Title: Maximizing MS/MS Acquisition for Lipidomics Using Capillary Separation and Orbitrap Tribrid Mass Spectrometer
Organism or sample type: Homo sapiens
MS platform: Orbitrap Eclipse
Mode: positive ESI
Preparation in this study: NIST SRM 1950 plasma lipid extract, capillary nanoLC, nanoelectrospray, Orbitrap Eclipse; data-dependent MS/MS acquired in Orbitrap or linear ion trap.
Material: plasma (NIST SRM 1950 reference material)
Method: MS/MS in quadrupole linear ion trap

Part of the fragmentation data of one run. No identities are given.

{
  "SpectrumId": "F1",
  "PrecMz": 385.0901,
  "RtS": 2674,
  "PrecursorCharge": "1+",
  "ions": {"91.1020": 86,"98.9770": 117,"149.0401": 119,"167.0570": 75,"221.1310": 231,"225.0141": 655,"226.9960": 97,"239.0670": 281,"295.1810": 74,"299.0060": 151,"356.7250": 1000}
}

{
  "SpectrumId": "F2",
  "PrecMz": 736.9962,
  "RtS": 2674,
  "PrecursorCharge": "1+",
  "ions": {"356.8891": 448,"384.7260": 774,"426.8170": 1000,"468.6671": 212,"469.0710": 307,"470.9380": 247,"483.8651": 606,"510.8600": 861,"511.2590": 244,"524.8361": 180,"525.8650": 614,"537.7941": 470,"543.6180": 174,"553.0250": 491,"616.6860": 198,"619.7870": 923,"658.7290": 625,"659.0710": 786}
}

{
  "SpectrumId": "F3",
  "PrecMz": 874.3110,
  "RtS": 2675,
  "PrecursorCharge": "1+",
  "ions": {"95.1070": 216,"109.0131": 98,"121.0930": 69,"136.9991": 129,"151.1430": 72,"313.2900": 119,"314.3370": 908,"413.9350": 58,"575.5370": 919,"577.0790": 159,"577.6191": 1000,"601.4580": 669,"601.9920": 102,"603.4561": 125,"621.9271": 84,"645.6360": 56,"699.0990": 64,"818.4841": 113}
}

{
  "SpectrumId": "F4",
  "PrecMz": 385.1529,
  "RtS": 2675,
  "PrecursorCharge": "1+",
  "ions": {"73.0670": 183,"91.0020": 263,"98.9980": 178,"149.0060": 303,"161.9531": 190,"166.8680": 167,"169.0020": 146,"220.9160": 176,"222.9880": 316,"225.0440": 676,"226.2550": 184,"227.1060": 1000,"239.2030": 257,"241.0961": 537,"245.9620": 168,"299.0400": 305,"300.9920": 387,"358.8570": 567}
}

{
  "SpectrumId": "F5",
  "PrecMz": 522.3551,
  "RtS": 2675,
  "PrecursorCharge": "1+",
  "ions": {"72.9710": 53,"81.0450": 109,"83.0890": 68,"86.0630": 115,"97.1311": 120,"102.0940": 235,"104.1021": 626,"111.1450": 54,"149.0100": 68,"184.1400": 1000,"284.3470": 103,"339.0451": 70,"358.8880": 58,"405.4151": 70,"429.1160": 212,"434.2740": 54,"487.0010": 52,"504.4050": 57}
}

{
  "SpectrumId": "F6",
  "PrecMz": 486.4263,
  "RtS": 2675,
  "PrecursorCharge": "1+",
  "ions": {"58.9580": 69,"59.9930": 1000,"88.0621": 180,"102.1190": 396,"358.6670": 113,"384.3550": 43,"476.3910": 42}
}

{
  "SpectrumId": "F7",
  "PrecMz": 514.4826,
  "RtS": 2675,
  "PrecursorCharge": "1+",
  "ions": {"89.1111": 811,"121.1160": 143,"355.9141": 231,"357.2420": 160,"357.7691": 1000,"371.9661": 558,"375.8111": 177,"385.7231": 846,"386.0800": 131,"398.9950": 142,"399.3500": 198,"399.7210": 543,"400.0730": 206,"400.4861": 183,"400.8761": 131,"402.9420": 154,"403.6920": 212,"459.1590": 136}
}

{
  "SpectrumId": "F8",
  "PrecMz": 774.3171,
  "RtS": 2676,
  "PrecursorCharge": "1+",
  "ions": {"315.3370": 213,"316.2921": 237,"384.7350": 526,"399.7030": 204,"426.8061": 629,"441.8040": 245,"468.8430": 710,"483.8651": 350,"510.8590": 1000,"514.8690": 700,"526.8860": 186,"542.9860": 628,"553.0480": 163,"563.8931": 179,"578.8860": 699,"591.9250": 260,"606.0010": 604,"715.9891": 847}
}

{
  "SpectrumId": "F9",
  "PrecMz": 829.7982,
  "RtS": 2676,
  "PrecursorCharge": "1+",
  "ions": {"72.9040": 182,"134.9600": 222,"149.1061": 198,"151.0040": 933,"184.0800": 425,"191.1701": 252,"221.0541": 239,"299.1620": 481,"355.0800": 991,"358.9720": 245,"415.2531": 896,"524.5391": 443,"525.6821": 250,"549.5891": 201,"571.5310": 784,"572.4711": 1000,"648.5620": 308,"772.3590": 197}
}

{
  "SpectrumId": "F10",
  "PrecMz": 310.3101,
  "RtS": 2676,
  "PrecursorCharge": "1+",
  "ions": {"54.9691": 107,"56.9051": 511,"58.9181": 614,"60.0130": 162,"70.9690": 139,"81.0711": 188,"95.0750": 108,"97.0260": 261,"100.1271": 148,"101.0750": 1000,"109.0661": 113,"111.0910": 363,"122.9611": 139,"135.0311": 112,"149.0051": 121,"161.0360": 103,"250.2820": 112,"265.1570": 237}
}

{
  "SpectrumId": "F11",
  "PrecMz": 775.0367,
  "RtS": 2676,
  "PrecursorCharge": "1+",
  "ions": {"314.3430": 588,"315.3870": 1000,"399.7291": 54,"425.8370": 120,"440.8690": 98,"466.8620": 71,"467.8880": 166,"482.9380": 66,"509.9410": 263,"513.7740": 169,"525.9750": 86,"541.8580": 94,"542.1660": 64,"552.0070": 69,"577.9260": 126,"590.9610": 81,"604.9490": 156,"715.0420": 221}
}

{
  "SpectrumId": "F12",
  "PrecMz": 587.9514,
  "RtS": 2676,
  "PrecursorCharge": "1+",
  "ions": {"354.7310": 228,"355.7230": 1000,"369.7900": 111,"370.9450": 426,"386.7600": 113,"387.9970": 240,"397.0730": 183,"397.7791": 592,"398.9890": 94,"403.0990": 129,"412.8070": 305,"429.6750": 550,"438.8051": 276,"439.8840": 580,"454.9810": 213,"471.8420": 411,"481.0280": 111,"514.0430": 122}
}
